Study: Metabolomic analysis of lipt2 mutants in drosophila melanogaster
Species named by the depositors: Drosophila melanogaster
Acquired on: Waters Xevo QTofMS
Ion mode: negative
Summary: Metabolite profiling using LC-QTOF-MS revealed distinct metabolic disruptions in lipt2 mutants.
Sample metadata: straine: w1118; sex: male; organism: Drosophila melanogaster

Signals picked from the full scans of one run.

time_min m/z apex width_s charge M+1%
14.72 565.084 1.4e2 6 1 20
14.72 343.236 5.6e1 5 - -
14.72 575.105 4.9e1 6 - -
14.74 473.219 1.1e2 3 - -
14.74 367.225 4.0e1 6 - -
14.74 629.088 3.7e1 6 - -
14.75 365.213 8.9e1 7 - -
14.75 462.967 5.2e1 6 - -
14.75 297.216 4.7e1 6 - -
14.76 182.986 2.9e1 8 - -
14.77 328.211 2.4e3 4 1 23
14.77 287.224 3.8e1 3 - -
14.78 157.122 2.0e2 4 - -
14.78 428.138 5.6e1 3 - -
14.79 314.199 1.1e2 2 - -
14.79 407.219 4.9e1 5 - -
14.79 230.176 4.4e1 3 - -
14.81 249.147 1.4e2 5 - -
14.81 371.247 1.2e2 5 - -
14.81 215.165 6.6e1 4 - -
14.82 473.217 7.6e2 4 1 32
14.82 459.203 5.6e2 4 1 31
14.82 249.150 2.0e2 5 - -
14.82 449.174 1.5e2 4 - -
14.82 243.196 7.1e1 3 - -
14.82 451.172 6.0e1 4 - -
14.83 286.201 9.9e1 3 - -
14.84 354.229 2.7e2 4 - -
14.84 311.219 4.5e1 8 - -
14.85 256.191 8.5e1 3 - -
14.85 313.239 6.6e1 4 - -
14.85 391.282 4.6e1 8 - -
14.85 309.210 3.2e1 4 - -
14.86 421.155 3.5e2 4 1 23
14.86 431.186 1.1e2 3 - -
14.89 269.212 1.7e2 3 - -
14.89 313.078 6.8e1 4 - -
14.90 265.147 2.7e2 6 - -
14.92 171.138 3.6e2 5 1 12
14.93 351.231 1.8e2 3 1 19
14.95 220.086 1.1e2 7 - -
14.95 417.230 1.0e2 5 - -
14.95 420.288 7.9e1 10 - -
14.95 593.271 3.8e1 4 - -
14.96 569.277 3.0e2 3 - -
14.96 437.106 5.7e1 8 1 37
14.96 277.186 4.9e1 6 - -
14.97 494.254 7.4e1 4 - -
14.97 311.171 7.3e1 4 - -
14.97 271.229 6.1e1 3 - -
14.97 462.298 4.8e1 4 - -
14.98 197.154 1.6e2 4 - -
14.98 185.155 5.9e1 4 - -
14.98 230.869 4.3e1 7 - -
14.99 367.246 3.5e1 7 - -
15.00 595.291 2.6e2 4 1 33
15.00 335.212 1.7e2 5 - -
15.00 520.272 1.3e2 4 1 29
15.00 299.233 8.6e1 5 - -
15.00 337.209 6.4e1 6 - -
15.00 135.894 3.0e1 13 - -
15.02 325.187 9.4e1 6 1 25
15.02 686.477 7.3e1 15 1 39
15.02 297.240 3.6e1 4 - -
15.03 221.155 1.0e2 3 - -
15.03 165.040 5.6e1 4 - -
15.03 291.197 4.3e1 6 - -
15.03 529.303 3.0e1 4 - -
15.04 383.292 1.2e3 4 1 24
15.04 397.307 9.9e2 4 1 25
15.05 373.263 1.2e3 4 1 22
15.05 597.310 6.6e1 6 - -
15.05 305.215 5.8e1 3 - -
15.06 537.465 1.9e2 3 1 37
15.06 597.301 8.4e1 6 - -
15.06 283.261 7.3e1 7 - -
15.07 199.168 3.3e3 4 1 15
15.07 522.285 2.0e2 4 - -
15.07 200.099 6.9e1 27 - -
15.09 437.113 6.5e1 5 1 30
15.09 774.527 6.0e1 13 1 51
15.09 202.096 3.7e1 29 - -
15.09 219.049 3.5e1 6 - -
15.09 333.225 3.0e1 4 - -
15.10 250.145 1.6e2 3 - -
15.10 271.226 4.1e1 4 - -
15.10 219.045 3.4e1 22 - -
15.10 392.293 3.0e1 12 - -
15.11 205.159 5.2e2 4 - -
15.11 181.071 3.2e1 4 - -
15.12 225.185 8.1e2 4 1 17
15.13 297.246 4.3e1 7 - -
15.13 98.940 3.1e1 16 - -
15.14 450.265 1.6e2 4 1 24
15.14 538.318 8.2e1 5 1 43
15.14 552.330 4.6e1 3 - -
15.16 411.324 3.6e1 3 - -
15.19 239.202 6.5e1 4 - -
15.20 476.279 1.6e2 4 - -
15.20 391.289 1.2e2 25 - -
